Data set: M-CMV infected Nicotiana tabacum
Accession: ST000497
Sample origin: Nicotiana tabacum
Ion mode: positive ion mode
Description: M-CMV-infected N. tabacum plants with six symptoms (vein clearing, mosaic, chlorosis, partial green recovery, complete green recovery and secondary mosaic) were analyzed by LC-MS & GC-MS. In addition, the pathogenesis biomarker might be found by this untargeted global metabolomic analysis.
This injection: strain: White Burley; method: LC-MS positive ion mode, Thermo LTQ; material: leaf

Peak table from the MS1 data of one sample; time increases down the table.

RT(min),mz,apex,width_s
1.11,518.0,1.8e4,3
1.11,263.2,1.7e4,2
1.11,322.0,1.5e4,2
1.12,226.0,6.1e4,2
1.12,662.0,3.8e4,2
1.12,414.9,2.5e4,1
1.12,225.2,2.4e4,2
1.12,197.1,2.1e4,23
1.12,227.2,1.8e4,2
1.12,608.8,3.4e4,1
1.12,402.7,3.4e4,2
1.12,175.0,3.1e4,3
1.12,610.2,3.1e4,2
1.12,303.6,2.9e4,3
1.12,608.0,2.8e4,2
1.12,107.1,2.6e4,2
1.12,475.9,2.1e4,2
1.12,213.0,1.7e4,2
1.13,124.0,7.1e4,2
1.13,430.9,4.9e4,2
1.13,510.0,3.9e4,2
1.13,302.0,3.8e4,2
1.13,123.1,2.5e4,7
1.13,142.2,2.4e4,3
1.14,160.1,1.3e4,2
1.14,220.1,1.8e4,3
1.15,356.1,6.2e4,2
1.15,214.1,2.8e4,2
1.15,218.1,1.5e4,2
1.16,308.2,6.6e4,2
1.16,179.1,6.3e4,2
1.16,231.1,4.1e4,2
1.16,286.2,3.6e4,3
1.16,215.2,3.4e4,2
1.16,229.2,2.6e4,2
1.16,241.3,2.4e4,2
1.16,190.1,1.9e4,3
1.16,314.1,3.0e4,3
1.16,360.2,2.9e4,5
1.16,189.1,2.2e4,2
1.17,363.9,2.6e4,2
1.17,590.1,2.2e4,2
1.17,591.2,1.9e4,2
1.18,88.0,3.0e4,22
1.19,337.8,1.3e4,3
1.21,236.9,4.0e4,3
1.21,80.2,2.7e4,6
1.21,247.0,2.2e4,6
1.21,192.3,1.6e4,3
1.22,110.6,5.3e4,4
1.22,82.8,4.3e4,8
1.23,362.0,3.2e4,6
1.23,238.8,1.8e4,6
1.23,440.9,6.2e4,8
1.23,110.2,3.7e4,5
1.23,354.8,2.9e4,4
1.23,364.0,1.7e4,2
1.25,174.1,1.5e4,6
1.26,110.8,6.0e4,7
1.26,440.3,3.2e4,3
1.26,363.2,1.4e4,1
1.26,170.1,5.9e4,2
1.26,406.9,4.2e4,4
1.26,138.2,2.8e4,2
1.26,522.1,2.0e4,2
1.26,352.3,1.8e4,2
1.26,646.5,1.7e4,4
1.27,215.1,5.7e4,7
1.27,515.4,5.0e4,2
1.27,224.8,3.4e4,3
1.27,172.1,2.8e4,3
1.28,400.9,3.7e4,7
1.28,316.2,3.4e4,3
1.28,292.1,1.8e4,2
1.28,227.1,1.5e4,4
1.28,134.0,1.6e4,5
1.28,230.1,1.4e4,3
1.29,214.2,1.7e4,2
1.29,344.2,1.6e4,2
1.30,295.8,2.0e4,6
1.31,206.1,3.5e4,3
1.31,129.1,1.7e4,5
1.31,252.2,1.5e4,2
1.32,107.0,3.1e4,3
1.32,308.1,2.0e4,3
1.32,259.2,1.8e4,3
1.32,338.2,1.8e4,5
1.32,272.2,1.3e4,4
1.32,266.9,5.3e4,2
1.32,233.2,2.6e4,2
1.32,148.0,2.3e4,6
1.32,265.9,2.0e4,4
1.32,245.1,2.0e4,4
1.32,288.1,1.7e4,7
1.32,289.1,1.7e4,3
1.32,366.2,1.6e4,2
1.33,320.6,5.4e4,2
1.33,289.9,5.1e4,2
1.33,221.1,2.5e4,3
1.33,340.9,2.5e4,2
1.34,110.2,1.6e4,6
1.35,90.1,3.1e4,17
1.35,342.0,1.5e4,3
1.35,274.1,1.5e4,4
1.35,249.1,1.4e4,7
1.35,258.3,1.3e4,2
1.36,377.9,7.1e4,2
1.36,95.4,3.7e4,3
1.36,208.1,2.5e4,2
1.36,347.0,1.6e4,1
1.36,464.0,1.4e4,2
1.37,366.3,2.9e4,2
1.37,270.2,2.8e4,3
1.37,468.5,1.4e4,1
1.37,416.1,5.4e4,2
1.37,375.0,2.7e4,2
1.37,121.0,1.7e4,16
1.37,319.2,1.4e4,2
1.38,425.9,7.1e4,1
1.38,673.8,3.5e4,1
1.38,232.2,3.3e4,2
1.38,425.2,1.9e4,2
1.38,617.6,1.6e4,2
1.39,267.2,4.6e4,2
1.39,238.3,3.2e4,3
1.39,209.3,3.2e4,4
1.39,189.2,2.8e4,3
1.39,542.2,2.5e4,2
1.39,307.3,2.3e4,4
1.39,428.9,2.1e4,2
1.39,190.1,2.1e4,4
1.39,113.0,1.5e4,3
1.39,511.0,1.4e4,2
1.39,389.8,1.4e4,2
1.39,303.5,1.3e4,3
1.39,613.3,1.3e4,3
1.39,82.3,1.3e4,3
1.39,453.5,2.3e4,3
1.39,142.1,1.9e4,2
1.40,248.1,3.4e4,2
1.40,174.1,2.2e4,3
1.40,300.1,1.9e4,2
1.40,269.2,1.7e4,2
1.41,304.1,7.1e4,9
1.41,330.2,5.2e4,3
1.41,156.1,3.8e4,2
1.41,193.0,2.9e4,2
1.41,247.1,2.8e4,3
1.41,241.2,2.7e4,8
1.41,160.2,2.1e4,19
1.41,237.0,1.8e4,3
1.41,440.1,1.6e4,2
1.41,441.0,5.2e4,2
1.41,236.0,4.1e4,5
1.41,324.8,3.6e4,2
1.41,264.0,1.3e4,2
1.42,119.0,4.4e4,3
1.42,261.2,4.2e4,4
1.42,353.7,2.6e4,2
1.42,141.0,2.5e4,2
1.42,267.8,1.6e4,2
1.43,192.1,3.6e4,3
1.43,281.2,1.8e4,3
1.43,242.1,1.6e4,5
1.43,184.1,2.5e4,15
1.43,85.0,2.2e4,10
1.44,226.1,2.4e4,3
1.44,296.1,2.2e4,4
1.44,219.1,2.2e4,3
1.45,188.1,5.6e4,2
1.45,286.3,2.9e4,3
1.45,295.3,2.8e4,3
1.46,204.3,7.0e4,4
1.46,218.1,4.7e4,2
1.46,291.2,2.2e4,2
1.46,253.2,1.4e4,3
1.47,260.3,6.6e4,2
1.47,118.1,3.5e4,18
1.47,322.2,2.0e4,3
1.47,307.1,5.0e4,2
1.47,159.1,4.3e4,18
1.47,173.1,1.9e4,7
1.47,254.1,1.9e4,2
1.48,262.9,5.5e4,2
1.48,171.1,3.0e4,6
1.48,409.8,2.6e4,3
1.48,216.1,1.7e4,8
1.49,410.1,2.6e4,3
1.49,293.6,1.6e4,3
1.49,233.2,2.3e4,2
1.49,259.2,1.6e4,4
1.50,284.2,2.1e4,2
1.50,203.1,2.0e4,9
1.50,314.1,1.6e4,2
1.51,197.1,2.0e4,15
1.51,317.4,1.6e4,3
1.51,178.1,1.6e4,3
1.51,328.1,1.4e4,2
1.52,252.1,2.4e4,2
1.52,347.2,1.3e4,1
